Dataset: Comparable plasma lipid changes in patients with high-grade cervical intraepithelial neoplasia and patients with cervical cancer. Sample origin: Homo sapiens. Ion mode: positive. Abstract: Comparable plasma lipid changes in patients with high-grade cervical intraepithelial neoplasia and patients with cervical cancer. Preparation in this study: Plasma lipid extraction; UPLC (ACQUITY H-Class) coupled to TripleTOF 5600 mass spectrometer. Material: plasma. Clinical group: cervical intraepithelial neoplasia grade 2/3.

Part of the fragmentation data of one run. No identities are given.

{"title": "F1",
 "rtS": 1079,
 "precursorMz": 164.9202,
 "mz_values": [164.9232,164.9178,147.1181,123.0926,120.9279,107.0810,105.9989,104.9874,103.0881],
 "intensity_values": [0.60,1.00,0.04,0.04,0.04,0.04,0.04,0.04,0.04]}

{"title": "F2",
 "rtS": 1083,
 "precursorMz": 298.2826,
 "mz_values": [298.2829,280.2031,267.1983,266.2753,266.2545,266.2499,265.2549,248.2461,248.2394,197.1319],
 "intensity_values": [1.00,0.05,0.05,0.10,0.15,0.05,0.05,0.15,0.10,0.10]}

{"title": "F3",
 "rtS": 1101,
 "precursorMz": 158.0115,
 "mz_values": [158.0154,158.0118,140.0005,98.9800,98.9743,54.9904],
 "intensity_values": [0.57,1.00,0.08,0.38,0.49,0.03]}

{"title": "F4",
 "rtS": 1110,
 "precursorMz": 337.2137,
 "mz_values": [337.2123,318.8736,279.0935,59.0700,59.0624],
 "intensity_values": [1.00,0.09,0.13,0.23,0.36]}

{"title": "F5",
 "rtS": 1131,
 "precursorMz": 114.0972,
 "mz_values": [114.0947,79.8955,79.0566,73.0498,72.0881,72.0473,70.0703,69.0721,59.0644,58.0707],
 "intensity_values": [1.00,0.09,0.18,0.09,0.09,0.09,0.09,0.09,0.09,0.09]}

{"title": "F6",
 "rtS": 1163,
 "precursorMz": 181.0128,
 "mz_values": [181.0146,140.0052,140.0019,139.9935,98.9797,98.9727],
 "intensity_values": [0.12,0.36,1.00,0.24,0.36,0.55]}

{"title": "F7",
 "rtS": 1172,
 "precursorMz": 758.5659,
 "mz_values": [758.5629,758.5552,696.8434,696.7465],
 "intensity_values": [1.00,0.85,0.10,0.10]}
